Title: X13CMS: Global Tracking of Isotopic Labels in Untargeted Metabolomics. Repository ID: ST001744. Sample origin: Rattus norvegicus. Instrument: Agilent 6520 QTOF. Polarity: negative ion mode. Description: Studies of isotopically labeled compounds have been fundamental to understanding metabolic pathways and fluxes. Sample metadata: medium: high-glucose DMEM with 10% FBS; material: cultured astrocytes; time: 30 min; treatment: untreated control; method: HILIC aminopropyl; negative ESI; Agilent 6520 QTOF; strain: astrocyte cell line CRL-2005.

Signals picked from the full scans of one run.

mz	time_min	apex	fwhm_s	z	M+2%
528.983	18.36	2.5e4	96	1	-
692.040	18.37	1.3e4	56	-	-
364.977	18.39	3.4e4	88	-	-
528.059	18.39	1.8e4	8	-	-
748.945	18.39	1.5e4	73	-	-
527.987	18.40	1.1e4	8	-	-
586.944	18.43	1.4e4	67	-	-
668.948	18.43	1.4e4	71	-	-
362.979	18.47	1.0e5	86	-	-
666.943	18.47	2.0e4	69	-	-
750.948	18.47	1.1e4	73	-	-
444.982	18.48	8.2e4	91	-	-
282.974	18.48	2.7e4	86	1	-
566.038	18.50	1.2e4	53	-	-
648.040	18.50	1.1e4	51	-	-
280.977	18.56	8.2e4	84	1	-
484.036	18.58	1.4e4	56	-	-
445.985	18.58	1.0e4	87	-	-
584.942	18.59	2.1e4	69	-	-
402.034	18.59	1.7e4	57	-	-
363.983	18.59	1.0e4	88	-	-
198.974	18.61	3.4e4	109	-	-
338.935	18.61	2.9e4	73	1	-
422.936	18.61	1.6e4	66	-	-
502.939	18.62	2.1e4	67	-	-
504.942	18.64	1.4e4	66	-	-
200.971	18.64	1.2e4	91	-	-
420.937	18.65	2.4e4	67	-	-
340.932	18.65	1.8e4	92	-	-
320.032	18.65	1.5e4	62	-	-
116.972	18.68	2.9e5	168	1	-
422.015	18.72	1.0e4	68	-	-
118.969	18.73	9.2e4	176	-	-
256.932	18.76	1.6e4	103	-	-
258.930	18.84	1.1e4	100	-	-
282.055	18.93	3.1e4	58	-	-
528.055	18.93	2.0e4	54	-	-
364.057	18.95	3.1e4	60	-	-
446.059	18.95	3.0e4	63	-	-
200.053	18.98	1.6e5	59	1	-
190.014	19.00	1.6e4	53	-	-
156.027	19.01	4.0e4	64	1	-
473.070	19.03	1.4e4	76	-	-
176.009	19.15	7.0e4	54	-	-
108.012	19.19	2.8e4	34	-	-
227.063	19.20	7.8e4	83	-	-
131.985	19.20	2.2e4	54	-	-
249.046	19.20	1.7e4	43	-	-
74.025	19.23	5.7e4	50	1	-
118.050	19.25	2.8e5	35	-	-
259.089	19.25	6.1e4	31	-	-
178.006	19.25	2.5e4	54	-	-
286.100	19.33	5.9e4	26	1	-
242.074	19.34	1.4e4	26	-	-
391.068	19.39	1.8e4	84	1	-
313.111	19.42	2.5e4	61	-	-
330.120	19.42	1.5e4	27	-	-
298.112	19.42	1.4e4	25	1	-
215.032	19.53	3.1e4	27	1	34
221.052	19.53	1.1e4	34	-	-
247.040	19.55	2.0e4	228	1	-
367.024	19.84	1.6e4	76	-	-
449.026	19.86	1.1e4	79	-	-
309.066	19.91	2.5e4	84	1	-
127.050	19.98	1.8e4	69	-	-
371.069	19.98	1.4e4	35	-	-
203.019	20.00	1.3e5	66	-	-
429.026	20.00	1.4e4	30	-	-
546.940	20.00	1.2e4	34	1	53
285.022	20.01	2.0e4	67	-	-
378.892	20.01	1.4e4	47	-	-
342.978	20.01	1.2e4	65	-	-
486.984	20.01	1.0e4	31	-	-
145.061	20.03	7.2e5	65	1	1
205.016	20.03	4.5e4	66	1	-
604.898	20.03	1.1e4	33	1	68
318.935	20.08	2.2e4	50	-	-
376.893	20.08	1.1e4	53	-	-
262.976	20.09	2.4e4	49	-	-
181.037	20.12	6.1e4	50	1	-
320.934	20.12	2.2e4	49	-	-
260.978	20.14	3.5e4	50	-	-
183.034	20.17	2.0e4	48	-	-
494.807	20.17	1.5e4	54	-	-
496.805	20.17	1.2e4	57	-	-
436.850	20.23	1.5e4	54	-	-
552.765	20.25	1.2e4	57	-	-
670.679	20.27	1.0e4	51	-	-
554.763	20.28	1.1e4	60	-	-
728.638	20.28	1.1e4	46	1	85
902.516	20.28	1.1e4	51	1	-
904.509	20.33	1.2e4	48	-	-
794.418	20.91	1.9e4	91	-	-
796.415	20.94	1.7e4	92	-	-
620.542	20.95	1.2e4	88	-	-
798.412	20.95	1.0e4	93	-	-
792.425	21.02	1.5e4	93	-	-
161.993	21.14	2.3e4	65	-	-
618.545	21.17	1.2e4	89	1	-
36.967	21.17	1.1e4	271	-	-
